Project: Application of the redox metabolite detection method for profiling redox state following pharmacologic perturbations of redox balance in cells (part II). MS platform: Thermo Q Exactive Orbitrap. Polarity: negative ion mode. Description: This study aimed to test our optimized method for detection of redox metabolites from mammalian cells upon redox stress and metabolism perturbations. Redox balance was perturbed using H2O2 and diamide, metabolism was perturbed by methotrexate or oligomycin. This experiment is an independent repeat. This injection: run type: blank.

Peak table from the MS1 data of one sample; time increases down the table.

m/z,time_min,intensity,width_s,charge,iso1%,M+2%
213.150,17.05,2.5e4,20,-,-,-
112.999,17.05,2.3e4,66,-,-,-
143.035,17.05,2.2e4,110,-,-,-
175.950,17.05,2.2e4,13,-,-,-
109.041,17.05,2.1e4,44,-,-,-
221.082,17.05,1.9e4,13,-,-,-
92.026,17.05,1.7e4,9,-,-,-
148.962,17.05,1.6e4,39,-,-,-
119.050,17.05,1.6e4,39,-,-,-
230.917,17.05,1.5e4,24,-,-,-
372.883,17.08,2.5e4,8,-,-,-
278.890,17.08,2.4e4,5,-,-,-
176.954,17.08,2.4e4,77,-,-,-
436.838,17.08,2.0e4,19,-,-,-
182.964,17.08,1.8e4,20,-,-,-
262.907,17.08,1.8e4,19,-,-,-
236.105,17.08,1.6e4,11,-,-,-
167.108,17.08,1.5e4,18,-,-,-
96.960,17.12,2.4e4,59,-,-,-
211.145,17.12,2.2e4,22,-,-,-
131.071,17.12,1.9e4,24,-,-,-
235.155,17.12,1.7e4,18,-,-,-
328.900,17.12,1.7e4,22,-,-,-
221.182,17.12,1.7e4,9,-,-,-
288.895,17.16,2.2e4,28,-,-,-
88.040,17.16,1.9e4,18,-,-,-
336.882,17.16,1.9e4,8,-,-,-
206.047,17.16,1.8e4,20,-,-,-
197.097,17.16,1.8e4,15,-,-,-
450.861,17.16,1.7e4,20,-,-,-
374.891,17.16,1.6e4,11,-,-,-
210.918,17.16,1.6e4,22,-,-,-
308.058,17.16,1.4e4,22,-,-,-
218.905,17.19,2.1e4,24,-,-,-
338.870,17.19,2.1e4,12,-,-,-
454.845,17.19,2.1e4,11,-,-,-
180.952,17.19,2.1e4,11,-,-,-
125.097,17.19,2.0e4,13,-,-,-
96.977,17.19,2.0e4,22,-,-,-
163.040,17.19,1.8e4,11,-,-,-
242.221,17.19,1.8e4,20,-,-,-
396.857,17.19,1.7e4,11,-,-,-
270.909,17.19,1.4e4,6,-,-,-
299.044,17.19,1.4e4,11,-,-,-
135.030,17.23,2.0e4,13,-,-,-
168.050,17.23,1.8e4,9,-,-,-
187.061,17.23,1.7e4,22,-,-,-
198.918,17.23,1.6e4,42,-,-,-
173.970,17.27,2.8e4,48,-,-,-
228.932,17.27,2.7e4,20,-,-,-
236.125,17.27,2.3e4,8,-,-,-
358.888,17.27,2.1e4,27,-,-,-
96.997,17.27,1.9e4,26,-,-,-
474.834,17.27,1.6e4,8,-,-,-
191.020,17.27,1.4e4,13,-,-,-
374.879,17.30,2.8e4,46,-,-,-
336.906,17.30,2.1e4,10,-,-,-
370.868,17.30,2.0e4,8,-,-,-
114.020,17.30,1.9e4,20,-,-,-
112.040,17.30,1.8e4,20,-,-,-
376.899,17.30,1.7e4,21,-,-,-
136.041,17.30,1.7e4,13,-,-,-
125.025,17.30,1.7e4,15,-,-,-
92.025,17.30,1.6e4,9,-,-,-
472.843,17.30,1.5e4,9,-,-,-
238.910,17.30,1.4e4,9,-,-,-
96.009,17.30,1.4e4,9,-,-,-
223.077,17.34,2.8e4,8,-,-,-
258.897,17.34,2.0e4,9,-,-,-
258.929,17.34,1.9e4,11,-,-,-
247.170,17.34,1.9e4,7,-,-,-
438.829,17.34,1.8e4,36,-,-,-
175.951,17.34,1.7e4,11,-,-,-
86.025,17.34,1.7e4,15,-,-,-
134.973,17.38,3.0e4,210,-,-,-
93.018,17.38,1.9e4,48,-,-,-
145.087,17.38,1.7e4,59,-,-,-
329.925,17.38,1.5e4,48,-,-,-
214.952,17.41,2.8e4,173,-,-,-
174.966,17.41,2.5e4,28,-,-,-
85.004,17.41,2.5e4,33,-,-,-
133.066,17.41,2.3e4,66,-,-,-
265.148,17.41,1.9e4,9,-,-,-
292.192,17.41,1.8e4,19,-,-,-
119.050,17.41,1.8e4,13,-,-,-
374.890,17.41,1.6e4,16,-,-,-
372.883,17.45,2.3e4,9,-,-,-
122.025,17.45,2.3e4,55,-,-,-
117.056,17.45,2.2e4,35,-,-,-
172.983,17.45,2.0e4,24,-,-,-
227.165,17.45,1.8e4,12,-,-,-
163.077,17.45,1.7e4,13,-,-,-
320.916,17.45,1.5e4,7,-,-,-
298.890,17.45,1.4e4,13,-,-,-
228.928,17.48,2.0e4,8,-,-,-
172.106,17.48,1.5e4,20,-,-,-
213.077,17.48,1.5e4,9,-,-,-
116.960,17.48,1.4e4,15,-,-,-
131.071,17.52,2.6e4,28,-,-,-
338.882,17.52,2.2e4,20,-,-,-
231.175,17.52,1.7e4,4,-,-,-
256.915,17.52,1.6e4,13,-,-,-
238.109,17.52,1.5e4,18,-,-,-
136.041,17.56,1.3e4,13,-,-,-
107.934,17.59,2.1e4,18,-,-,-
213.067,17.59,1.9e4,20,-,-,-
328.888,17.59,1.6e4,10,-,-,-
168.050,17.59,1.6e4,28,-,-,-
221.182,17.59,1.5e4,13,-,-,-
354.892,17.63,2.7e4,21,-,-,-
151.077,17.63,2.3e4,31,-,-,-
141.056,17.63,2.1e4,13,-,-,-
235.134,17.63,1.9e4,5,-,-,-
279.233,17.63,1.9e4,23,-,-,-
418.832,17.63,1.9e4,9,-,-,-
109.041,17.63,1.7e4,9,-,-,-
236.921,17.63,1.7e4,10,-,-,-
494.822,17.63,1.7e4,14,-,-,-
137.004,17.63,1.6e4,9,-,-,-
472.842,17.67,1.7e4,7,-,-,-
324.887,17.67,1.3e4,11,-,-,-
422.231,17.69,1.4e4,13,-,-,-
334.898,17.70,2.4e4,9,-,-,-
492.872,17.70,1.8e4,10,-,-,-
206.047,17.70,1.7e4,20,-,-,-
169.135,17.70,1.6e4,9,-,-,-
167.072,17.70,1.5e4,11,-,-,-
197.097,17.70,1.4e4,15,-,-,-
316.907,17.74,2.3e4,7,-,-,-
96.997,17.74,2.1e4,15,-,-,-
255.919,17.74,1.7e4,26,-,-,-
420.863,17.74,1.7e4,11,-,-,-
265.148,17.74,1.5e4,13,-,-,-
290.897,17.74,1.5e4,11,-,-,-
96.009,17.74,1.4e4,11,-,-,-
227.166,17.74,1.4e4,15,-,-,-
282.252,17.78,2.1e4,9,-,-,-
148.962,17.78,1.8e4,13,-,-,-
181.087,17.78,1.7e4,15,-,-,-
462.994,17.78,1.5e4,7,-,-,-
156.968,17.78,1.5e4,11,-,-,-
276.927,17.81,2.0e4,8,-,-,-
85.004,17.81,2.0e4,31,-,-,-
172.983,17.81,1.8e4,9,-,-,-
231.175,17.81,1.3e4,20,-,-,-
376.861,17.85,1.9e4,11,-,-,-
236.921,17.85,1.4e4,4,-,-,-
307.213,17.85,1.3e4,11,-,-,-
198.918,17.89,2.3e4,9,-,-,-
310.889,17.89,2.2e4,11,-,-,-
221.182,17.89,2.1e4,22,-,-,-
288.895,17.89,1.8e4,22,-,-,-
328.900,17.89,1.8e4,9,-,-,-
342.873,17.89,1.8e4,7,-,-,-
438.829,17.89,1.7e4,24,-,-,-
191.129,17.89,1.7e4,28,-,-,-
218.905,17.89,1.5e4,9,-,-,-
180.952,17.89,1.5e4,13,-,-,-
225.186,17.89,1.5e4,9,-,-,-
215.129,17.89,1.4e4,9,-,-,-
93.019,17.92,2.4e4,57,-,-,-
174.966,17.92,2.2e4,44,-,-,-
124.040,17.92,1.8e4,15,-,-,-
111.009,17.96,3.0e4,74,-,-,-
270.910,17.96,1.6e4,12,-,-,-
176.936,17.96,1.5e4,20,-,-,-
145.124,18.00,2.8e4,66,-,-,-
125.097,18.00,2.4e4,70,-,-,-
276.907,18.00,2.0e4,11,-,-,-
139.077,18.00,1.9e4,35,-,-,-
117.056,18.00,1.9e4,20,-,-,-
242.221,18.00,1.9e4,46,-,-,-
170.083,18.00,1.8e4,15,-,-,-
418.868,18.00,1.5e4,11,-,-,-
99.926,18.00,1.4e4,9,-,-,-
256.915,18.00,1.3e4,4,-,-,-
221.155,18.03,2.5e4,10,-,-,-
163.077,18.03,2.0e4,28,-,-,-
396.873,18.03,1.8e4,8,-,-,-
131.071,18.03,1.8e4,11,-,-,-
125.061,18.03,1.8e4,18,-,-,-
112.040,18.03,1.7e4,13,-,-,-
236.921,18.05,1.4e4,28,-,-,-
173.970,18.07,2.4e4,18,-,-,-
76.982,18.07,2.4e4,85,-,-,-
93.001,18.07,2.1e4,11,-,-,-
88.040,18.07,1.8e4,28,-,-,-
167.108,18.07,1.7e4,39,-,-,-
167.058,18.07,1.6e4,44,-,-,-
109.041,18.11,2.1e4,26,-,-,-
125.024,18.11,1.9e4,24,-,-,-
112.999,18.11,1.8e4,22,-,-,-
414.858,18.11,1.8e4,22,-,-,-
116.960,18.11,1.7e4,26,-,-,-
236.174,18.11,1.6e4,26,-,-,-
166.041,18.11,1.5e4,11,-,-,-
198.950,18.14,2.7e4,31,-,-,-
176.936,18.14,2.1e4,26,-,-,-
151.077,18.14,2.0e4,11,-,-,-
288.071,18.14,1.6e4,20,-,-,-
